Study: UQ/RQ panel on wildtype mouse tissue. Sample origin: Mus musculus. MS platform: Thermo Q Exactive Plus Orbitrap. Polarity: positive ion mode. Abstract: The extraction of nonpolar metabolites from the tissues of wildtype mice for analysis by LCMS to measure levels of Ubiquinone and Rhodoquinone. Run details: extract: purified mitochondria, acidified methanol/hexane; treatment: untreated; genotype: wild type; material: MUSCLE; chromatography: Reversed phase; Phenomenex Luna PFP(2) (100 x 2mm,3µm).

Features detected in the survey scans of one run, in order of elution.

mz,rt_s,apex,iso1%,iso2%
730.423,366,3.0e4,-,-
723.533,366,1.9e4,-,-
975.792,366,1.6e4,-,-
942.729,366,1.5e4,-,-
892.687,367,4.5e4,-,-
631.550,367,2.8e4,-,-
985.693,367,2.7e4,-,-
935.706,367,2.4e4,-,-
793.602,367,2.3e4,-,-
630.628,367,2.3e4,-,-
946.728,367,2.2e4,-,-
720.733,367,1.9e4,-,-
605.413,367,1.9e4,-,-
938.736,367,1.9e4,-,-
677.475,367,1.6e4,-,-
714.588,368,3.2e4,53,-
725.679,368,1.8e4,36,-
976.831,368,1.5e4,-,-
892.816,368,3.6e4,-,-
920.849,368,1.7e4,-,-
619.425,368,1.4e4,-,-
909.682,369,3.3e4,-,-
937.710,369,2.5e4,-,-
732.543,369,1.9e4,-,-
877.710,369,1.7e4,-,-
931.697,369,1.6e4,-,-
673.529,369,1.6e4,-,-
914.755,369,1.5e4,-,-
889.723,369,3.8e4,-,-
905.688,369,3.2e4,-,-
649.432,369,2.1e4,-,-
853.672,369,2.0e4,-,-
834.776,369,1.6e4,-,-
884.781,370,5.9e4,-,-
832.753,370,4.1e4,58,-
879.682,370,3.6e4,-,-
947.719,370,2.0e4,-,-
838.716,370,1.6e4,-,-
858.767,371,7.0e4,60,32
863.707,371,4.8e4,64,-
885.770,371,3.2e4,53,-
742.625,371,2.1e4,-,-
806.736,371,2.1e4,-,-
906.688,371,2.4e4,-,-
678.686,371,2.2e4,-,-
693.465,371,1.4e4,-,-
880.716,372,4.8e4,66,-
648.462,372,1.4e4,-,-
732.722,372,1.4e4,-,-
811.698,372,2.2e4,-,-
617.469,372,1.7e4,-,-
728.587,372,1.4e4,-,-
665.590,372,1.4e4,-,-
941.716,373,2.2e4,-,-
753.511,373,1.9e4,-,-
623.386,373,1.7e4,-,-
684.567,373,1.6e4,38,-
835.577,373,1.6e4,-,-
775.573,373,1.6e4,-,-
619.434,373,1.6e4,-,-
819.596,373,1.6e4,-,-
828.668,373,1.4e4,-,-
723.510,374,2.9e4,36,-
742.616,374,2.1e4,65,-
771.624,374,2.0e4,-,-
837.709,374,2.0e4,-,-
727.583,374,1.8e4,-,-
666.608,374,5.8e4,-,-
612.559,374,5.6e4,-,-
626.581,374,3.1e4,41,-
911.719,374,2.7e4,-,-
700.554,374,1.8e4,-,-
912.711,374,1.7e4,-,-
975.781,374,1.6e4,-,-
607.392,374,1.5e4,-,-
790.464,375,3.0e4,-,-
731.493,375,2.4e4,-,-
986.702,375,1.7e4,98,-
677.486,375,1.6e4,-,-
791.488,375,1.6e4,-,-
915.700,375,1.5e4,-,-
951.826,375,5.2e4,52,-
946.715,375,5.0e4,-,-
869.706,375,3.8e4,-,-
667.601,375,3.0e4,-,-
642.607,375,2.7e4,-,-
937.720,375,2.2e4,-,-
751.531,375,1.9e4,-,-
767.534,375,1.8e4,-,-
661.501,375,1.6e4,-,-
978.858,375,1.6e4,-,-
787.591,375,1.6e4,-,-
757.458,375,1.6e4,-,-
976.824,376,2.0e4,-,-
733.547,376,1.6e4,-,-
963.709,376,1.6e4,-,-
692.703,376,1.4e4,-,-
654.608,377,4.7e4,44,-
636.590,377,4.6e4,49,-
694.631,377,4.3e4,-,-
732.557,377,2.3e4,-,-
692.614,377,1.7e4,-,-
930.745,377,5.3e4,-,-
682.622,377,2.4e4,-,-
957.748,378,1.7e4,-,-
670.627,379,4.0e4,-,-
680.697,379,6.8e4,44,-
608.604,379,2.5e4,-,-
762.768,379,2.1e4,-,-
793.585,379,1.8e4,-,-
647.474,379,1.6e4,-,-
818.470,379,1.4e4,-,-
683.634,379,1.4e4,-,-
608.619,380,2.7e4,-,-
660.495,380,2.5e4,-,-
913.725,380,2.2e4,-,-
609.608,380,1.9e4,-,-
915.726,380,1.7e4,-,-
988.710,380,1.4e4,-,-
761.577,380,1.4e4,-,-
614.489,380,3.0e4,-,-
938.700,380,2.4e4,-,-
748.551,380,2.4e4,-,-
931.749,380,2.2e4,-,-
964.708,380,2.1e4,-,-
601.527,381,6.5e4,47,-
961.693,381,5.3e4,77,-
649.436,381,2.2e4,-,-
788.622,381,1.9e4,-,-
835.581,381,1.7e4,-,-
674.681,381,1.6e4,51,-
706.510,381,1.6e4,-,-
676.453,381,1.4e4,-,-
722.505,382,6.6e4,-,-
734.743,382,4.5e4,55,22
661.500,382,2.1e4,-,-
753.510,382,2.0e4,41,-
804.778,382,1.6e4,76,-
901.813,382,7.1e4,-,-
732.556,382,2.5e4,-,-
645.505,382,2.1e4,-,-
744.581,382,1.9e4,-,-
660.668,382,1.9e4,-,-
788.605,382,1.8e4,-,-
646.642,382,1.7e4,-,-
726.461,382,1.7e4,-,-
619.426,382,1.4e4,-,-
936.684,383,4.4e4,-,-
963.700,383,3.6e4,-,-
881.771,383,3.0e4,-,-
927.832,383,2.7e4,-,-
767.526,383,2.2e4,-,-
876.818,383,2.1e4,-,-
605.420,383,2.0e4,-,-
730.707,383,1.8e4,-,-
650.434,383,1.8e4,-,-
746.559,383,1.8e4,-,-
656.526,383,1.6e4,-,-
855.750,383,3.1e4,43,-
912.722,383,2.6e4,-,-
928.813,383,2.2e4,-,-
717.711,383,1.9e4,-,-
855.760,384,3.2e4,41,-
730.562,384,2.3e4,-,-
698.657,384,1.7e4,-,-
700.560,385,1.8e4,-,-
673.523,385,1.6e4,-,-
886.700,385,1.6e4,-,-
716.552,385,2.9e4,47,-
670.420,385,1.4e4,-,-
935.686,386,6.4e4,-,-
909.683,386,4.6e4,-,-
937.692,386,3.6e4,-,-
910.669,386,3.2e4,-,-
871.721,386,3.1e4,-,-
891.676,386,2.3e4,-,-
933.690,386,2.1e4,-,-
774.588,386,2.0e4,-,-
796.530,386,2.0e4,55,-
835.571,386,2.0e4,-,-
609.609,386,1.9e4,-,-
719.546,386,1.5e4,-,-
799.679,387,5.2e4,61,-
815.654,387,4.4e4,61,-
911.684,387,3.0e4,-,-
608.604,387,2.8e4,-,-
800.681,387,2.7e4,-,-
883.657,387,2.7e4,-,-
799.685,387,4.4e4,72,-
913.712,387,2.2e4,-,-
788.616,387,1.6e4,-,-
819.791,387,1.4e4,-,-
794.729,388,6.5e4,55,-
823.769,388,1.8e4,-,-
611.588,389,4.4e4,-,-
624.600,389,3.0e4,-,-
649.444,389,1.6e4,-,-
858.671,389,1.4e4,-,-
686.627,390,3.9e4,-,-
652.632,390,2.6e4,-,-
